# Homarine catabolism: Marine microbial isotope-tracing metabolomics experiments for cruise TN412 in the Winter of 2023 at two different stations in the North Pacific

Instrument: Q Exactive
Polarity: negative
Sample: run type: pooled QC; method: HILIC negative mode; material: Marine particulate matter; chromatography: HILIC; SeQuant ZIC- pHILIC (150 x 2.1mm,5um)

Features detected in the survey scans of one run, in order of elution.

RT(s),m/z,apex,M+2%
1153,284.268,3.1e4,-
1154,95.024,3.9e4,-
1154,151.039,3.5e4,-
1159,237.124,4.2e4,-
1160,228.070,2.7e4,-
1162,61.002,1.4e5,-
1162,186.933,2.8e4,-
1164,214.081,1.7e5,-
1164,232.949,4.6e4,-
1165,212.018,5.0e4,-
1166,199.170,3.7e4,-
1167,71.013,5.0e4,-
1169,110.035,4.0e4,-
1169,150.066,3.9e4,-
1170,92.024,7.2e4,-
1170,163.062,4.9e4,-
1170,95.979,4.2e4,-
1171,83.024,2.1e5,-
1171,61.002,2.0e5,-
1171,107.035,1.8e5,-
1171,132.056,9.9e4,-
1171,145.051,8.0e4,-
1171,148.051,6.8e4,-
1171,122.035,6.8e4,-
1171,134.035,5.8e4,-
1171,95.024,5.6e4,-
1171,105.045,5.2e4,-
1171,82.029,4.6e4,-
1171,130.040,4.6e4,-
1171,131.035,4.1e4,-
1171,123.055,4.0e4,-
1171,90.009,3.7e4,-
1171,121.040,3.6e4,-
1171,159.067,3.6e4,-
1171,96.008,2.8e4,-
1172,162.959,1.8e5,-
1172,81.045,5.8e4,-
1172,294.904,4.7e4,-
1172,93.008,4.4e4,-
1172,175.062,3.5e4,-
1173,98.955,2.3e4,-
1174,276.901,3.9e4,-
1174,140.965,3.5e4,-
1174,152.983,3.1e4,-
1174,98.966,3.0e4,-
1174,228.940,2.8e4,-
1175,158.934,5.4e4,-
1175,118.040,4.0e4,-
1175,212.016,3.8e4,-
1175,143.070,3.1e4,-
1176,173.104,8.2e4,-
1176,152.917,2.6e4,-
1176,127.039,2.3e4,-
1177,328.925,5.1e4,-
1177,157.086,2.9e4,-
1177,192.910,2.5e4,-
1178,176.941,8.6e4,-
1179,156.939,6.5e4,-
1179,124.021,2.6e4,-
1179,113.023,2.3e4,-
1180,196.931,4.1e4,-
1180,78.918,2.7e4,-
1181,237.124,5.6e4,-
1181,314.886,3.3e4,-
1182,234.957,4.3e4,-
1182,148.025,3.0e4,-
1183,61.027,7.7e4,-
1183,234.945,4.9e4,-
1183,152.983,4.2e4,-
1183,114.019,2.9e4,-
1184,61.115,1.9e5,-
1185,318.858,1.7e5,-
1185,214.081,1.6e5,-
1185,211.277,4.7e4,-
1185,340.840,4.6e4,-
1185,144.975,3.8e4,-
1186,165.019,2.1e4,-
1187,151.039,3.7e4,-
1187,72.008,3.3e4,-
1188,199.170,2.9e4,-
1189,78.958,4.1e4,-
1191,134.035,3.7e4,-
1192,262.908,5.3e4,-
1192,260.937,5.1e4,-
1192,93.008,3.6e4,-
1192,98.966,2.9e4,-
1193,254.919,9.8e4,-
1193,143.070,3.0e4,-
1193,87.019,2.8e4,-
1196,276.901,3.6e4,-
1197,95.024,5.7e4,-
1197,212.017,4.9e4,-
1197,117.018,4.5e4,-
1197,186.933,4.2e4,-
1198,94.029,2.4e4,-
1199,96.996,3.5e4,-
1202,61.004,5.9e4,-
1202,100.039,3.1e4,-
1202,160.051,3.0e4,-
1203,65.013,1.5e5,-
